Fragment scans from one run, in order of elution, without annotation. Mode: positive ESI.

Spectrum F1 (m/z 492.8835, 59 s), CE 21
mass | 102.1277 | 202.0780 | 158.9642 | 492.8834 | 127.0726 | 367.8607 | 77.9785 | 119.9275 | 458.0186 | 257.7594 | 351.9674 | 89.9585
norm. int. | 100 | 48 | 29 | 12 | 10 | 10 | 9 | 9 | 9 | 9 | 8 | 8

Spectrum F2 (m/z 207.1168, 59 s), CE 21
mass | 202.0778 | 207.1162 | 125.1074 | 187.9046 | 55.9864
norm. int. | 100 | 38 | 30 | 16 | 16

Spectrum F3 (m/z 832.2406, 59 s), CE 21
mass | 832.2396 | 355.0694 | 299.0621 | 221.0844 | 281.0506 | 415.0366 | 429.0875 | 206.1915 | 149.0443
norm. int. | 100 | 54 | 21 | 12 | 9 | 8 | 6 | 5 | 5

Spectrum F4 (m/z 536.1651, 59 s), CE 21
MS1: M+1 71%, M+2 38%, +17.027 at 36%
mass | 536.1657 | 299.0617 | 281.0515 | 104.9100 | 214.0347 | 63.0230
norm. int. | 100 | 61 | 31 | 25 | 25 | 24

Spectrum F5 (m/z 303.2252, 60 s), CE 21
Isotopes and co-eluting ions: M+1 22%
mass | 102.1277 | 80.0956 | 57.0589 | 165.9558 | 122.9660 | 210.0632 | 217.8947
norm. int. | 100 | 40 | 39 | 39 | 38 | 36 | 36

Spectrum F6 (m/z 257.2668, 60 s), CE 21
mass | 257.2668 | 203.0860 | 192.7684
norm. int. | 100 | 67 | 9

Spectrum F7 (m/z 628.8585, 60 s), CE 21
mass | 154.2093 | 155.7541 | 173.8517 | 112.5422 | 432.4581 | 67.3219 | 98.2007 | 147.3589
norm. int. | 100 | 85 | 79 | 79 | 75 | 73 | 71 | 68

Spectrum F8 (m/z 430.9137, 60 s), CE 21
mass | 158.9641 | 98.9843 | 163.1214 | 377.1246 | 385.2324 | 327.0804 | 347.3947 | 136.8645 | 369.7519 | 393.8460 | 117.8542
norm. int. | 100 | 38 | 28 | 27 | 23 | 23 | 22 | 21 | 20 | 20 | 20

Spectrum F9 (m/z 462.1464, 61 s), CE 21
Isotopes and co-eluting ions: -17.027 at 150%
mass | 393.9201 | 125.1064 | 197.0670 | 205.9782 | 50.0736
norm. int. | 100 | 86 | 86 | 83 | 81

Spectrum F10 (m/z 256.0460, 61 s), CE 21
mass | 256.0459 | 194.0092 | 203.0855 | 140.0672 | 199.8670
norm. int. | 100 | 70 | 59 | 8 | 7

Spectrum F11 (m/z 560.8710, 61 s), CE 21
mass | 203.0856 | 158.9640 | 254.1566 | 519.5797 | 265.0768 | 472.4864 | 454.0694 | 268.8311 | 60.0468
norm. int. | 100 | 17 | 16 | 14 | 14 | 14 | 13 | 13 | 12

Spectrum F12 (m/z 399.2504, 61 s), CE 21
mass | 399.2496 | 66.9373 | 169.1323 | 58.9990 | 69.9396 | 264.3004 | 316.3152 | 79.9352 | 51.0042 | 187.8768
norm. int. | 100 | 54 | 52 | 51 | 50 | 50 | 49 | 49 | 49 | 48

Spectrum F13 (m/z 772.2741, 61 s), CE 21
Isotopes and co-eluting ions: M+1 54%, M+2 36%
mass | 320.8182 | 534.8204 | 638.7531 | 431.2091 | 121.0261 | 150.1116 | 300.7218 | 168.9528
norm. int. | 100 | 98 | 93 | 90 | 85 | 83 | 79 | 76

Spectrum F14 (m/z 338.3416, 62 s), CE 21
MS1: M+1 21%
mass | 203.0851 | 338.3411 | 177.0542 | 205.8078 | 167.8900 | 164.9744
norm. int. | 100 | 83 | 12 | 12 | 11 | 11

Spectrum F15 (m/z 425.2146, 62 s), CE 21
mass | 425.2143 | 158.9640 | 75.0746 | 357.6841 | 90.0976 | 175.8575 | 112.0397
norm. int. | 100 | 98 | 21 | 20 | 18 | 17 | 15

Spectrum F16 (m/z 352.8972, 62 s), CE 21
mass | 203.0856 | 80.9478 | 215.9775 | 51.9793
norm. int. | 100 | 20 | 15 | 15

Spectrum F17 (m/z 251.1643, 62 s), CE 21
mass | 251.1642 | 203.0854 | 98.9841 | 243.8479 | 207.0832
norm. int. | 100 | 76 | 21 | 17 | 17

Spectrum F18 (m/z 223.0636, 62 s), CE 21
mass | 223.0632 | 109.0291 | 87.9243
norm. int. | 100 | 16 | 15

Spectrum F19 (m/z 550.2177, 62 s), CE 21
mass | 457.1934 | 362.0756 | 486.6584 | 140.0020 | 368.6824 | 227.0778 | 368.8910
norm. int. | 100 | 93 | 90 | 89 | 83 | 82 | 78

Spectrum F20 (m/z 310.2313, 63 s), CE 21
mass | 310.2313 | 207.1853 | 116.0162 | 110.8988 | 202.9240 | 176.8391 | 242.8194 | 247.3105
norm. int. | 100 | 50 | 16 | 15 | 13 | 13 | 13 | 13

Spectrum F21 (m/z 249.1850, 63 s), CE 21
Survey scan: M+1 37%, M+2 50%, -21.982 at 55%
mass | 249.1845 | 216.7666 | 109.1025 | 75.9464
norm. int. | 100 | 18 | 16 | 15

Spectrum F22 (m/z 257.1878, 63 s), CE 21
mass | 257.1872 | 203.0850 | 91.0549 | 66.9673 | 98.1050 | 89.9673
norm. int. | 100 | 56 | 11 | 11 | 10 | 10

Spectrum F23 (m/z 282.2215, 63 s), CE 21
mass | 203.0852 | 282.2215 | 60.9735 | 223.0687 | 122.1184 | 77.9368
norm. int. | 100 | 86 | 18 | 15 | 15 | 14

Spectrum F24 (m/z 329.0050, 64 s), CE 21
mass | 104.0882 | 113.1957 | 266.6062 | 55.5983 | 62.6311 | 156.1509 | 142.6476 | 53.1939 | 52.3486
norm. int. | 100 | 81 | 77 | 76 | 75 | 74 | 73 | 72 | 67

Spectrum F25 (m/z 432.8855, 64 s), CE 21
mass | 203.0855 | 432.8832 | 84.0592 | 98.9843 | 320.9629 | 75.0979 | 397.1094 | 352.9857 | 147.9180 | 98.1115
norm. int. | 100 | 36 | 28 | 24 | 23 | 23 | 22 | 22 | 22 | 19

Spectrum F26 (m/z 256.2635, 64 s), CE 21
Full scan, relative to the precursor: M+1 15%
mass | 256.2634 | 194.0091 | 203.0854 | 107.1138 | 107.1026 | 187.1055 | 130.1258 | 65.9920
norm. int. | 100 | 11 | 10 | 2 | 1 | 1 | 1 | 1

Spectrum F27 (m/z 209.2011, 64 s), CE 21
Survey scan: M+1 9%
mass | 209.2011 | 203.0856 | 149.0233 | 162.8849 | 66.9263 | 60.9857
norm. int. | 100 | 11 | 4 | 2 | 2 | 2

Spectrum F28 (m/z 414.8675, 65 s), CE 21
mass | 80.9479 | 157.0796 | 326.7177 | 88.0140 | 147.1532 | 160.9875
norm. int. | 100 | 70 | 68 | 66 | 66 | 65

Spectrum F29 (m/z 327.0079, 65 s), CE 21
mass | 71.9881 | 174.9915 | 246.7206
norm. int. | 100 | 100 | 99

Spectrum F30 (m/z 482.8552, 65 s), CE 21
mass | 450.2310 | 79.8813 | 327.1124 | 443.1936 | 188.8280 | 146.0626
norm. int. | 100 | 94 | 90 | 87 | 87 | 79

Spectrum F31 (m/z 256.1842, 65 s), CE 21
mass | 256.1842 | 194.0090 | 198.0657 | 246.8204 | 249.9300 | 159.8530 | 180.7779 | 151.0502 | 224.9180 | 133.9527 | 148.0430
norm. int. | 100 | 10 | 2 | 2 | 2 | 2 | 2 | 2 | 1 | 1 | 1

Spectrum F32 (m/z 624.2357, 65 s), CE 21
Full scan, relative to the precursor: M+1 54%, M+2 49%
mass | 624.2360 | 221.0841 | 270.2578 | 225.0444 | 80.9657 | 246.8505 | 369.1231 | 121.0645 | 622.6924 | 376.1065 | 184.2050 | 204.0045
norm. int. | 100 | 42 | 37 | 33 | 33 | 33 | 33 | 32 | 32 | 31 | 30 | 29

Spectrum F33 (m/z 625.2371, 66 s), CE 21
mass | 203.0858 | 625.2340 | 80.9145 | 569.4388 | 291.2133 | 111.0258
norm. int. | 100 | 30 | 15 | 15 | 14 | 12

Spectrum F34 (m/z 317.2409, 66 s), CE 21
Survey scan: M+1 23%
mass | 102.1278 | 264.9234 | 71.0628 | 260.2489 | 294.1321 | 196.8234 | 51.9235 | 71.0602 | 212.2090 | 164.1770
norm. int. | 100 | 37 | 35 | 34 | 33 | 32 | 31 | 31 | 30 | 30

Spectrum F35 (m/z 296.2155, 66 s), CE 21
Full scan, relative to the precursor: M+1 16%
mass | 296.2152 | 207.1857 | 203.0850 | 125.1074 | 90.9767 | 127.9160 | 115.8703 | 55.9374 | 56.0534 | 150.1341 | 69.0536 | 90.0656
norm. int. | 100 | 44 | 40 | 26 | 14 | 9 | 7 | 7 | 7 | 7 | 6 | 6

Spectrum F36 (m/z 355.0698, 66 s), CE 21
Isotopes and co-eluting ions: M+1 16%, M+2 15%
mass | 355.0696 | 203.0858 | 285.0095 | 151.0086 | 62.9788 | 149.8515
norm. int. | 100 | 76 | 30 | 13 | 11 | 9

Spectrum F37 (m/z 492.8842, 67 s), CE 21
mass | 102.1277 | 158.9640 | 492.8836 | 488.1188 | 459.3603 | 111.1458
norm. int. | 100 | 28 | 17 | 9 | 9 | 8

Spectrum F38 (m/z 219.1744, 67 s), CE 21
mass | 219.1743 | 177.0909 | 96.9216 | 71.0606 | 201.0469 | 68.0579 | 143.0863 | 53.0080
norm. int. | 100 | 6 | 5 | 5 | 5 | 5 | 5 | 4

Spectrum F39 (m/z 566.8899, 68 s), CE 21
mass | 117.9944 | 523.4871 | 62.9756 | 85.0609 | 309.1933 | 404.7610 | 130.8248 | 75.9606 | 247.8951
norm. int. | 100 | 98 | 96 | 94 | 92 | 88 | 87 | 87 | 86

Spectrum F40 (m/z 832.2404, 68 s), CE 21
mass | 832.2399 | 355.0701 | 221.0847 | 299.0626 | 415.0378 | 239.0940 | 429.0882 | 359.0279 | 281.0508 | 426.8549 | 527.9888 | 570.2682 | 564.7745 | 279.1375
norm. int. | 100 | 54 | 13 | 12 | 8 | 8 | 6 | 6 | 6 | 5 | 5 | 5 | 5 | 5

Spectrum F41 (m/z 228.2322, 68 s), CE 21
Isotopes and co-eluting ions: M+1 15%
mass | 228.2323 | 98.9586
norm. int. | 100 | 8

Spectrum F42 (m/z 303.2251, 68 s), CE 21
mass | 203.0849 | 102.1278 | 50.9303 | 137.1456
norm. int. | 100 | 67 | 18 | 18

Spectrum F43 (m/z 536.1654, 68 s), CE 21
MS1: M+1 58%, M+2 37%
mass | 536.1648 | 299.0610 | 281.0513 | 415.0364 | 261.2144 | 312.0421 | 56.9223 | 84.0718 | 260.3125 | 58.0194
norm. int. | 100 | 70 | 39 | 37 | 32 | 31 | 31 | 30 | 30 | 29

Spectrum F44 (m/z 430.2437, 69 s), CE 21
mass | 203.0850 | 158.9646 | 430.2431 | 416.2560 | 54.9129 | 137.0532 | 363.8008
norm. int. | 100 | 46 | 23 | 18 | 17 | 17 | 16

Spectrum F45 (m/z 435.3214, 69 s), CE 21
mass | 363.0988 | 282.1341 | 325.7621
norm. int. | 100 | 89 | 89

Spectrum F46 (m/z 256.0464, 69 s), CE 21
mass | 256.0461 | 194.0093 | 202.0779 | 54.9378 | 79.0608
norm. int. | 100 | 61 | 40 | 7 | 7

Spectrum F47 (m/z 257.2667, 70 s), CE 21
mass | 257.2668 | 202.0778 | 203.0844 | 110.8800 | 152.8457 | 207.0223
norm. int. | 100 | 54 | 12 | 11 | 10 | 9

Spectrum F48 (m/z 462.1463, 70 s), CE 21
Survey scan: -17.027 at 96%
mass | 202.0773 | 307.3647 | 73.0435 | 142.0543
norm. int. | 100 | 16 | 14 | 13

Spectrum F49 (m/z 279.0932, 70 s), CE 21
mass | 149.0233 | 279.0927 | 202.0775 | 167.0340 | 57.0700 | 174.1613 | 239.2607
norm. int. | 100 | 80 | 52 | 28 | 17 | 10 | 9

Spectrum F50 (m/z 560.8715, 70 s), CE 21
mass | 202.0779 | 158.9641 | 288.9216 | 424.8974 | 189.0530
norm. int. | 100 | 17 | 16 | 16 | 15

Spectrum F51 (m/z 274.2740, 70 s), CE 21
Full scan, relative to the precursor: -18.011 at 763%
mass | 274.2744 | 202.0776 | 203.0844
norm. int. | 100 | 77 | 26

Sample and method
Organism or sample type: Homo sapiens; human cytomegalovirus
Mass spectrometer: Thermo Orbitrap Exploris 240
Study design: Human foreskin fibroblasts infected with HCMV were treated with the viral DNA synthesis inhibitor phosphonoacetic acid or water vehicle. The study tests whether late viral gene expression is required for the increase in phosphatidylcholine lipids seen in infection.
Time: 72 hours post infection
Treatment: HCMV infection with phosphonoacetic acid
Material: cultured primary fibroblast cells
Dose: 100 ug/mL
Strain: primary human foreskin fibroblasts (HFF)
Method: positive mode, reversed phase C18
Project: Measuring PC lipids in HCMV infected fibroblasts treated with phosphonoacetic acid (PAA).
